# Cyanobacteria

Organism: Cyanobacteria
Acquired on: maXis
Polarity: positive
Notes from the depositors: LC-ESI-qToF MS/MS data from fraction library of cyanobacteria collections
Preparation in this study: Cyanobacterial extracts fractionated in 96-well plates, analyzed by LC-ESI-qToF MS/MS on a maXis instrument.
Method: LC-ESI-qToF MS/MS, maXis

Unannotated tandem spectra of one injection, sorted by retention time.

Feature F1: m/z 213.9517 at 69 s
137.0020, 100%
146.0067, 75%
176.0096, 40%
97.9941, 30%
106.9984, 24%
137.9991, 23%
116.0077, 18%
147.0045, 13%
177.0081, 10%
98.0120, 8%
135.0528, 8%
107.9994, 7%
98.9917, 7%
134.9788, 7%
188.8883, 7%
136.9700, 6%
138.9945, 6%
141.9856, 6%
197.0490, 6%
125.9978, 6%
197.9160, 6%
137.0718, 6%

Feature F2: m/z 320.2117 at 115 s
162.9735, 100%
240.9881, 58%
164.9687, 14%
180.9840, 14%
210.9874, 10%
241.9929, 9%
122.9580, 7%
150.0727, 7%
238.9040, 7%
213.9755, 6%
166.9603, 6%
199.0017, 6%
163.9791, 5%
244.7501, 5%
297.0745, 5%
179.9697, 5%
242.9877, 5%

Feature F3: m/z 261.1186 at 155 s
197.9734, 100%
219.0998, 75%
185.1079, 61%
219.9467, 60%
244.9867, 60%
133.9816, 59%
49.9222, 58%
103.0036, 54%
162.9739, 52%
181.1115, 52%
134.9856, 50%
175.9633, 50%
194.9814, 50%
202.9707, 50%
212.1192, 50%
163.9395, 47%
154.9661, 46%
217.9942, 46%
218.9796, 44%
237.1752, 43%
155.9863, 42%
236.9484, 42%

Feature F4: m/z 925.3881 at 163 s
922.0094, 100%
923.0106, 24%
790.0413, 12%
786.7890, 10%
755.3236, 9%
566.9612, 9%
133.9793, 9%
815.3693, 8%
455.0909, 8%
636.2845, 8%
922.4593, 8%
714.8580, 7%
816.8646, 7%
830.9919, 7%
248.9243, 7%
524.9724, 7%
107.9642, 7%
361.1723, 7%
513.9140, 7%
785.1709, 7%
789.9966, 6%
828.3895, 5%

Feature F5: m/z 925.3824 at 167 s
922.0090, 100%
923.0093, 80%
922.1750, 15%
371.1804, 12%
218.1176, 11%
909.3229, 11%
167.0785, 10%
515.2231, 10%
637.8667, 10%
403.1797, 10%
475.2380, 10%
658.9736, 10%
710.5967, 10%
333.1624, 10%
503.9467, 10%
229.9275, 9%
677.9685, 9%
736.5060, 9%
789.9922, 9%
887.6741, 9%
615.2755, 9%
356.1593, 9%

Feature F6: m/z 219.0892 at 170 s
217.1051, 100%
178.9484, 55%
159.0065, 43%
152.0366, 33%
197.0376, 33%
180.0417, 31%
189.1589, 31%
155.0280, 31%
177.0341, 31%
196.0471, 31%
134.9576, 30%
176.9890, 30%
187.0606, 30%
112.9969, 30%
146.0070, 30%
108.0014, 29%
100.9337, 28%
133.0663, 28%
161.0929, 28%
196.1224, 28%
199.0458, 28%
210.1094, 28%

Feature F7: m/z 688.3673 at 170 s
644.3713, 100%
333.1950, 86%
449.8625, 74%
377.2362, 71%
470.7020, 71%
214.9342, 70%
323.1007, 70%
671.3837, 70%
123.0815, 66%
451.3792, 64%
359.1519, 63%
488.1363, 62%
288.9360, 60%
350.1863, 60%
366.0716, 60%
488.2800, 60%
652.3893, 60%
245.1031, 59%
375.1435, 59%
531.3572, 59%
589.3412, 59%
531.3149, 58%

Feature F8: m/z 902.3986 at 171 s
672.3353, 100%
673.3345, 74%
245.1281, 66%
428.2141, 56%
313.1505, 55%
295.1387, 45%
512.2421, 36%
557.2679, 33%
540.2504, 33%
522.2323, 32%
676.3364, 32%
328.1679, 31%
575.2802, 29%
446.2406, 28%
539.2582, 28%
475.2277, 28%
783.3634, 27%
787.3746, 26%
157.0983, 23%
101.0676, 22%
447.2361, 22%
738.3584, 22%

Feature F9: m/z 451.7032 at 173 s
437.7272, 100%
443.2179, 61%
438.2290, 51%
442.7173, 49%
120.0808, 47%
428.2157, 24%
227.1039, 21%
429.2249, 21%
217.1340, 20%
215.1005, 19%
328.1700, 18%
438.7287, 18%
116.0874, 17%
314.1381, 16%
344.6794, 16%
378.1932, 16%
295.1378, 15%
313.1486, 15%
346.1801, 15%
341.1493, 14%
117.0716, 14%
247.1282, 13%

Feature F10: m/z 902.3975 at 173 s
673.3408, 100%
428.2081, 88%
672.3399, 81%
429.2117, 58%
245.1296, 54%
314.1529, 54%
313.1512, 52%
360.2120, 50%
227.1054, 43%
411.1946, 43%
575.2907, 40%
430.2213, 40%
295.1359, 38%
857.4109, 38%
141.1069, 37%
242.7427, 37%
328.1608, 36%
181.1087, 36%
198.0838, 35%
657.5742, 35%
209.0952, 34%
120.0795, 33%

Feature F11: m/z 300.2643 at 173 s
186.0676, 100%
163.1428, 94%
281.0340, 94%
162.9716, 92%
249.0278, 91%
239.0668, 86%
228.9416, 85%
163.9777, 83%
217.0460, 80%
227.0574, 80%
107.0458, 78%
140.1448, 78%
166.0254, 78%
223.1548, 78%
211.1463, 77%
121.1023, 75%
275.7310, 75%
152.0735, 74%
202.1378, 72%
217.0929, 72%
283.1833, 72%
129.0293, 71%

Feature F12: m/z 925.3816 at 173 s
922.0109, 100%
923.0087, 31%
789.9902, 22%
295.1462, 13%
433.1360, 13%
251.1270, 12%
359.0835, 12%
880.3600, 12%
405.1866, 11%
377.2245, 11%
520.2131, 11%
673.2888, 11%
409.1880, 10%
273.0771, 10%
427.0934, 10%
538.2516, 10%
147.0791, 10%
281.1107, 10%
391.1581, 10%
469.0927, 10%
564.8493, 10%
277.1274, 9%
